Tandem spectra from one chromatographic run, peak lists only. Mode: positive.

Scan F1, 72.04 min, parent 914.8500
283.010;2904
552.605;1203
564.833;1598
565.785;1060
577.476;1057
586.678;2132
615.581;1394
628.618;2252
629.509;3068
630.601;2519
631.702;2510
632.683;6066
653.598;1967
654.662;4581
655.634;1739
657.739;1394
729.694;1279
815.822;1135
855.681;1746
879.958;1124
896.954;4888
897.944;10000

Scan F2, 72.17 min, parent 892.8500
551.562;547
563.675;1028
564.624;2006
565.611;2170
577.547;1179
578.651;641
579.661;3267
591.585;6475
592.679;5337
593.663;10000
605.568;3953
606.598;1016
607.595;776
609.576;628
618.623;2393
619.609;5815
620.582;711
621.790;621
760.705;599
761.610;3962
874.979;1255
875.928;8154

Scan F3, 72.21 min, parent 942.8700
351.327;503
575.843;509
589.633;486
593.610;1434
594.782;1474
595.679;724
597.353;393
601.483;413
613.526;450
615.073;1097
615.711;882
629.627;416
641.697;869
655.521;387
658.547;476
659.628;2408
660.670;1262
685.743;393
856.954;378
857.922;798
924.918;916
925.911;10000

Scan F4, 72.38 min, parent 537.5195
113.151;651
123.095;842
127.158;1476
155.164;2598
169.146;1959
183.215;439
221.155;746
225.204;3340
239.210;1442
257.242;748
263.220;1882
281.252;10000
282.097;1588
283.080;673
297.250;2057
309.309;1199
504.147;1661
505.165;1120
519.274;1277
520.165;8965
521.114;2922
537.518;4497

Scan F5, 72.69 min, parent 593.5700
113.138;1689
127.109;1602
155.102;4044
169.125;3318
170.105;1704
183.223;3401
184.186;2012
211.172;3269
253.301;4816
281.293;4046
291.356;2843
308.186;4339
309.377;10000
310.373;6937
311.319;4625
323.245;2400
337.335;5873
537.445;1575
575.569;6921
576.542;2341
584.871;9747
585.523;6011

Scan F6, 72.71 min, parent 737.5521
184.194;3519
185.134;2018
186.132;2314
263.269;10000
360.260;1346
369.429;2227
378.414;1470
399.196;2243
498.477;1857
520.500;1314
529.315;1975
544.468;1632
591.701;1642
601.616;2800
613.582;4577
653.716;1597
663.660;5462
695.628;1603
718.901;1343
719.668;6587
720.739;2567
729.062;1746

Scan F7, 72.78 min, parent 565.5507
113.125;981
127.066;1594
137.127;773
141.095;1702
155.198;2397
169.150;2979
183.170;2349
197.207;1539
211.226;598
225.219;473
239.183;2102
249.290;357
253.283;5737
281.351;2211
291.307;2930
297.251;4053
299.325;455
309.294;10000
313.366;461
341.267;415
547.534;887
548.480;1255

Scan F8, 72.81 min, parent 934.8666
523.542;369
549.540;1118
551.503;5020
577.529;1851
579.527;1879
605.580;1002
607.681;760
633.599;3584
635.629;2856
661.630;10000
689.655;1504
917.869;1664

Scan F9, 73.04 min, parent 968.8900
253.165;480
619.702;601
621.590;1927
622.713;4595
623.684;3796
638.517;658
640.385;939
647.681;1239
653.607;584
669.781;841
682.741;608
684.715;717
685.749;1142
695.830;670
703.460;820
712.740;886
883.899;966
908.701;1224
913.692;620
950.811;1164
952.013;10000
968.877;9858

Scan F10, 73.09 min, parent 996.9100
312.279;409
395.453;389
422.308;518
627.994;613
645.712;963
647.883;970
648.681;633
649.600;1616
651.740;1132
666.562;429
669.854;778
674.787;424
711.709;456
713.832;663
715.794;1044
737.439;490
834.757;1085
884.886;496
924.440;803
953.541;854
979.159;915
980.003;10000

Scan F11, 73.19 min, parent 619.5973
135.115;441
149.067;475
151.069;380
165.184;357
191.155;345
205.208;626
219.263;505
233.229;603
239.290;344
247.242;519
261.283;381
265.265;383
275.302;488
281.344;383
289.257;359
297.220;617
307.326;443
345.341;4905
363.362;10000
364.390;413
373.385;1639
391.376;3716

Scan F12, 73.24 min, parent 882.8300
552.558;382
553.607;339
579.574;2700
580.578;9170
581.572;10000
607.597;602
608.616;2296
609.589;3010

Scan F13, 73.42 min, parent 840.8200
184.092;2639
235.946;1782
538.505;924
539.525;669
553.635;2188
565.624;3152
566.640;6821
567.586;10000
568.690;693
581.701;793
654.524;950
655.634;9556
656.669;825
660.705;652
725.552;855
756.574;992
780.709;1060
781.662;2815
782.679;1521
805.661;1255
823.062;1469
823.693;2476

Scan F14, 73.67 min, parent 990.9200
577.587;693
578.542;1805
579.573;1403
603.549;845
604.587;3210
605.582;3550
606.618;2791
607.574;2368
633.689;323
634.723;325
662.769;674
663.640;607
687.658;537
688.682;2107
689.714;4438
690.701;7910
691.692;10000
715.858;431
716.708;1241
717.789;2035
973.991;3901

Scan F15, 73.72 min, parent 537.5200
99.124;892
123.149;604
137.114;575
141.095;1079
155.097;2727
165.128;473
169.194;1256
183.194;817
221.203;401
225.207;4277
239.293;718
263.306;3186
281.224;10000
282.191;1133
283.160;1063
297.280;3423
481.328;784
504.172;2671
505.254;913
519.614;4507
520.244;8745
521.133;3540

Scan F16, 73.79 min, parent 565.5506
113.137;1647
127.088;1694
137.032;854
141.146;2272
155.098;3042
169.134;3435
183.125;3311
197.195;1812
211.188;1027
225.185;2681
239.285;1875
253.186;4883
263.309;2273
281.243;6689
291.290;4626
297.270;3992
309.249;10000
313.291;717
325.287;3074
341.380;722
547.498;1142
548.477;1373

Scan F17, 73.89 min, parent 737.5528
184.138;2158
185.030;914
186.068;1706
263.323;10000
264.279;1273
369.331;1239
425.476;1326
473.298;921
475.315;2369
529.335;996
591.636;1203
597.519;1708
601.537;2093
611.592;1696
613.581;1774
625.674;962
663.501;7892
677.714;1459
719.596;2069
720.488;2706
721.763;1263
728.844;1025

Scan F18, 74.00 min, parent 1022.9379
653.593;468
675.795;4419
721.883;435
723.704;1040
987.981;446
1005.978;10000

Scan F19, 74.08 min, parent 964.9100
550.591;496
551.612;462
552.555;878
553.679;800
577.610;2020
578.556;7427
579.553;6602
580.537;2255
581.584;1385
606.698;1178
607.600;1226
636.696;437
661.679;563
662.703;2773
663.680;5200
664.698;5815
665.701;7451
689.693;1586
690.707;6816
691.706;10000
947.926;2529
964.919;1539

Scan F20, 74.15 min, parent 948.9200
302.968;2273
339.307;1831
577.632;3547
591.727;2196
593.734;1890
603.611;4541
619.725;3550
622.449;2191
629.612;4131
635.833;2546
647.755;6436
649.818;9673
661.766;3142
663.765;3689
666.968;1637
671.708;1757
675.712;10000
677.699;2468
689.602;2488
889.493;2252
923.612;3301
931.859;8857

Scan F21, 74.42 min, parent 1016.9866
577.539;1243
603.599;649
605.599;10000
631.434;1265
633.615;4475
661.620;2456
687.720;1146
689.677;6465
693.807;460
715.645;9341
717.739;6792
743.711;3560
931.683;407
982.022;312
999.926;4373
1016.987;659

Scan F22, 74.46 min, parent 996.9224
255.223;377
586.362;424
649.697;2194
651.784;509
653.741;534
675.740;549
723.682;1129
728.090;488
736.083;336
881.771;635
898.116;333
911.928;892
915.296;545
961.838;551
964.023;349
978.684;1554
979.918;10000

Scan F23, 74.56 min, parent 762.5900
184.012;10000
184.964;2756
186.103;986
577.537;1382

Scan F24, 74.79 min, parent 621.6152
127.162;1022
141.043;2625
155.145;4746
169.183;4609
183.134;3013
197.204;4504
211.179;4775
225.273;4719
239.209;4568
253.311;3049
281.257;1577
297.290;6133
309.281;6821
337.395;2490
347.366;8940
365.380;10000
375.438;1210
381.453;1307
393.475;1105
565.477;871
603.716;1544
604.638;2050

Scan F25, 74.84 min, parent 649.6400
149.128;701
151.141;706
155.099;806
169.141;1064
183.131;1165
239.264;1288
310.360;703
337.420;906
347.390;690
364.382;881
365.367;960
366.364;1051
373.319;2524
374.374;5215
375.443;3354
391.383;5620
392.353;10000
393.372;6943
593.464;805
619.712;720
631.606;3096
649.642;5273

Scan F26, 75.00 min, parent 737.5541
184.057;2567
185.070;919
186.080;1263
239.277;901
263.323;10000
399.246;928
425.521;2477
473.312;1510
475.263;2751
488.240;988
493.481;916
517.531;1112
520.424;1061
591.644;1991
596.689;1099
601.623;2541
602.550;1288
613.579;2503
663.537;6398
664.543;1164
719.606;5360
720.530;2564

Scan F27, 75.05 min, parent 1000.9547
355.259;3065
418.073;1587
632.603;2218
646.152;1881
646.961;1573
658.705;1908
660.993;1868
664.923;1711
669.689;1465
676.533;1985
678.002;1991
687.581;1596
701.822;10000
715.832;4684
718.774;2593
723.910;1802
776.023;2440
801.545;2169
872.993;2025
941.051;1851
982.303;1851
983.841;4155

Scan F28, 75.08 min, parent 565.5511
127.105;1744
137.173;553
141.129;1511
151.066;650
155.133;2422
169.147;2798
183.173;1882
211.218;694
239.160;1527
253.202;4294
257.281;790
267.220;582
281.293;4053
291.332;3220
297.292;2744
309.267;10000
325.374;1705
341.384;1194
523.492;580
547.682;1814
548.450;2417
556.908;963

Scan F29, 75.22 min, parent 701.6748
177.169;608
193.172;604
205.122;668
219.249;926
233.178;703
247.297;787
261.289;663
289.261;690
303.258;784
307.309;1092
317.328;680
323.368;616
335.276;619
345.380;794
351.348;776
363.356;1266
365.277;682
391.414;10000
401.429;5039
419.401;9189
683.594;1221
684.424;710

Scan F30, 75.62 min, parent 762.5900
184.012;10000
184.999;2703
186.015;754
378.334;407
577.620;1459
621.553;357

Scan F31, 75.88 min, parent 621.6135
113.040;602
141.068;1810
155.083;2710
165.130;368
169.192;1935
183.205;2207
197.168;2054
211.234;2917
225.157;2529
239.197;4199
253.294;1008
257.246;398
297.264;2112
337.413;381
347.328;4490
356.440;379
365.359;10000
375.454;401
393.471;495
565.407;673
603.562;1873
604.564;1211

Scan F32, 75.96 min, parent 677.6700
183.122;1427
184.119;3081
211.262;1844
239.288;2545
251.269;1468
292.322;2119
324.315;1587
325.363;1656
373.371;3980
374.458;3916
391.396;3811
393.418;8948
394.392;3137
395.354;1741
419.487;1493
420.497;4163
421.478;3110
617.513;5209
621.465;8110
659.737;9663
660.579;10000
661.597;3279

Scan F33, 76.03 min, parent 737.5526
184.054;2387
211.036;964
263.303;10000
303.231;1849
475.391;3667
509.479;1045
519.203;1651
543.345;970
561.485;941
583.661;1603
601.667;2207
603.126;1356
604.590;980
607.339;880
608.360;1016
613.681;5013
625.559;2101
663.500;3672
664.535;2042
674.596;1001
677.576;911
719.631;2015

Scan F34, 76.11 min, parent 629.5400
163.117;381
173.092;382
201.123;301
203.192;393
267.268;622
271.301;638
289.214;911
327.261;560
341.290;10000
342.382;4497
343.286;3149
345.343;2216
573.702;313
611.624;654
612.544;839

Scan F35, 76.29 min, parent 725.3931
203.160;317
285.263;441
318.253;340
333.382;1263
340.131;1804
351.358;6270
361.317;1553
362.324;3386
364.239;10000
365.270;8979
524.439;307
542.487;486
599.596;450
601.646;932
627.727;1737
666.570;9268
681.994;602
682.708;1154
707.546;3662
708.452;5093

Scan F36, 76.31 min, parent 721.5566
184.017;10000
185.034;2944
469.351;409
594.495;363
595.356;2649
597.803;537
606.506;2625
661.576;1807
703.663;718
704.544;1667

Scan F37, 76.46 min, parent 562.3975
135.021;1657
226.288;1722
238.258;1001
261.284;1080
266.263;1109
278.239;1364
279.196;4522
280.312;2844
300.346;1344
416.272;4075
431.457;944
475.233;1741
499.539;1504
502.262;2087
508.597;948
526.785;864
527.418;2341
534.463;2617
544.528;10000
545.410;6502
546.061;1163
554.553;1167

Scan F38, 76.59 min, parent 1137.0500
833.979;369
834.838;1957
835.833;3247
861.869;917
862.867;5454
863.835;10000
864.462;376

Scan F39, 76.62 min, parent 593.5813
127.152;1758
141.093;3893
155.151;3547
165.171;1653
169.106;1656
183.179;2331
197.133;2935
211.250;3158
239.228;3371
281.259;5936
297.303;2703
309.293;3946
310.314;2244
319.389;3365
325.336;2901
327.322;1928
337.366;6814
541.243;2355
575.614;2650
576.559;2349
584.920;10000
585.546;5548

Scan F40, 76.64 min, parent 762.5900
184.021;10000
185.029;2008
186.007;1194
378.334;506
577.565;1199
621.507;357
744.683;349

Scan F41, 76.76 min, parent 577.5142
121.087;166
123.066;156
135.160;222
137.179;128
149.108;200
151.157;232
163.137;158
165.170;223
219.215;162
221.167;202
237.217;303
239.204;1863
247.201;741
265.229;4072
297.290;129
313.253;139
321.247;1000
503.603;555
521.569;141
560.518;138
569.124;405
577.523;10000

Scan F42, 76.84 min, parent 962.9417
549.608;1152
551.376;1674
577.613;8682
579.598;1641
603.570;1337
605.596;1671
610.724;1716
633.637;1631
635.665;1221
659.699;1340
661.566;10000
663.478;9922
677.707;1848
681.709;2467
689.781;9165
691.037;1236
691.966;2263
706.859;1405
708.949;1489
903.948;1179
920.882;1705
946.143;2435

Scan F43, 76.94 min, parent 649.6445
127.125;989
169.182;1996
181.085;1080
183.131;2444
197.173;3117
211.171;4094
225.268;3566
239.292;3540
253.238;2679
257.245;1198
267.236;2484
281.111;1441
297.279;5192
337.320;4647
338.363;955
339.304;1581
375.333;7053
393.443;10000
394.364;1032
593.423;1426
631.747;4850
632.765;4633

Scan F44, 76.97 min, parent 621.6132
126.942;2628
141.147;1621
183.200;4286
197.230;6922
211.222;5186
225.250;3630
235.293;1658
239.269;4120
253.305;5783
267.243;3487
291.360;3104
295.286;1829
309.359;10000
337.288;8730
353.298;1517
365.420;4648
480.441;1578
527.347;1585
565.410;3309
603.596;6077
604.663;3703
605.811;1536

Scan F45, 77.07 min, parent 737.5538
155.023;794
184.104;2070
185.005;1521
213.240;767
263.229;10000
265.249;1090
339.318;925
378.244;851
401.264;1177
455.243;825
475.417;3651
519.513;1062
536.380;937
575.171;1111
597.382;994
601.640;2367
613.782;4993
663.524;4678
681.617;781
702.664;830
719.630;3020
720.669;1304

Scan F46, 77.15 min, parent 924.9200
283.039;1208
287.072;677
299.120;1822
301.752;656
303.150;620
314.322;619
577.457;645
578.625;2197
579.615;3049
603.675;2441
605.587;3723
625.682;1610
640.761;766
651.655;2297
664.591;1687
665.686;4494
839.884;947
849.322;694
864.648;657
865.588;617
869.370;611
907.789;10000

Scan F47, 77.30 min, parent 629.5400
163.150;362
203.159;341
271.201;918
289.211;762
341.273;10000
342.259;4636
343.302;1926
345.234;2551
611.668;460
612.593;499

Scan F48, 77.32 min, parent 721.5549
184.033;10000
185.103;1984
389.385;395
433.132;330
469.311;865
580.592;1317
595.442;4131
596.440;543
597.484;433
605.644;729
606.544;4036
607.155;338
661.533;3655
665.446;731
692.081;632
703.578;1180
704.539;4197

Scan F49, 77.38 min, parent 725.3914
311.275;576
317.981;340
333.340;2012
340.029;1572
351.338;7822
361.314;3464
362.245;3308
364.230;8970
365.201;10000
365.854;486
584.570;334
601.550;916
605.428;511
613.547;307
627.594;1381
666.487;8975
682.589;1429
706.918;981
707.639;3762
708.426;3503

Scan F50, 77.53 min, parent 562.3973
121.151;991
240.031;1554
250.230;1047
265.167;1435
280.237;2029
295.901;929
305.192;992
311.241;1041
348.332;894
366.236;1849
372.413;915
380.349;1247
464.522;1504
475.283;2678
502.431;2261
518.620;1261
524.300;1253
526.625;814
527.564;1688
544.499;10000
545.549;6776
553.490;1129

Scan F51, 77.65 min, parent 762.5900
184.011;10000
184.980;2129
186.126;970
378.265;399
577.599;1467
621.563;425
719.581;305
744.472;491

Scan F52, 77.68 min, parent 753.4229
279.224;378
340.010;1345
361.337;5630
362.262;2445
364.355;1808
365.301;627
372.035;302
379.373;6572
390.319;890
392.282;10000
393.328;7715
494.471;306
510.591;399
612.625;1937
710.552;651
734.867;829
735.615;4487
736.519;2473

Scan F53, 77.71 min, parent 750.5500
184.002;439
359.296;769
361.307;2172
364.246;10000
365.353;1130
387.287;5381
390.360;6235
392.389;2905
465.945;333
609.623;1669
626.623;523
707.542;1032
732.499;4033
733.598;493

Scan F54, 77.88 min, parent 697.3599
305.291;1722
311.325;390
323.280;6641
323.887;346
340.034;1873
546.980;403
547.668;334
573.546;601
577.586;322
599.619;1376
636.634;389
638.317;362
641.481;439
678.481;984
680.228;10000
681.511;333

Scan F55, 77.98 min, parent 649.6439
141.103;1162
169.200;1606
183.138;690
197.193;898
211.216;1312
225.214;1355
239.231;1451
240.199;425
263.161;575
267.200;654
284.272;426
309.356;1732
325.390;1987
347.411;1960
365.449;2627
393.375;657
590.424;532
593.648;630
631.065;526
631.787;3108
632.811;2827
649.645;10000

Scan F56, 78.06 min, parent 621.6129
127.164;1805
141.182;1697
155.147;2291
197.204;5478
211.256;2009
239.165;4723
253.318;2181
257.218;1176
284.270;1470
297.335;3285
319.302;2456
342.903;1441
353.400;2536
365.418;4350
366.446;1940
527.496;2542
561.518;3704
565.390;3174
585.297;2360
603.569;10000
604.520;3309
614.084;1416

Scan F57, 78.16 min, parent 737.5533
159.182;1500
265.101;1583
351.317;1571
368.340;1811
387.450;1284
455.415;2472
475.318;2939
477.506;1481
520.092;1696
527.514;2667
548.167;3862
591.728;5856
601.537;7535
613.583;6440
614.346;1436
639.162;1359
663.690;8702
681.546;2076
695.766;1671
701.608;2011
719.603;10000
720.396;1827

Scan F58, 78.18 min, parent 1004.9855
369.162;2127
529.435;4386
579.536;1960
591.535;4929
592.849;2434
620.587;2741
629.515;2275
645.671;3801
657.008;2061
659.746;10000
720.445;2795
730.983;2995
731.959;3124
782.698;2418
871.020;4444
872.929;1853
873.868;2690
920.526;2446
927.696;1860
960.630;3321
987.574;9937
988.470;3553

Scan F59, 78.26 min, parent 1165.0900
862.099;2233
862.857;3787
863.847;8208
890.115;1099
890.897;4319
891.953;10000

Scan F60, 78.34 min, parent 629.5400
203.215;530
205.254;381
267.293;662
271.284;1023
289.359;790
327.311;321
341.293;10000
342.305;4219
343.285;1708
345.265;2625
346.284;386

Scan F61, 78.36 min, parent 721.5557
183.994;10000
185.084;1638
470.159;355
580.544;648
595.430;4297
596.534;396
597.442;942
606.392;3079
616.447;394
623.445;763
661.524;2595
703.769;944
704.514;2966

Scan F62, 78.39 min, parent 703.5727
184.021;10000
339.271;840
340.326;698
364.248;1998
365.238;1934
605.539;509
685.593;2458

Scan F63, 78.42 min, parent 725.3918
301.299;364
333.293;2019
340.059;1956
351.411;10000
361.231;2336
362.296;3420
364.227;9355
365.308;6768
468.548;419
584.666;729
589.647;753
598.361;309
601.646;537
627.625;802
666.551;8784
682.673;1444
706.726;446
707.983;7886
708.932;694
717.219;505

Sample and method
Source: Homo sapiens
Instrument: LTQ Orbitrap Velos
Preparation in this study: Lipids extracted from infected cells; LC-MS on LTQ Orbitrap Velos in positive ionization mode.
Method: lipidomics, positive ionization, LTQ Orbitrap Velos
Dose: MOI 5
Treatment: icSARS-CoV delta ORF6 mutant infection
Material: cells
Time: 60 h post-infection
Strain: 2B4
Title: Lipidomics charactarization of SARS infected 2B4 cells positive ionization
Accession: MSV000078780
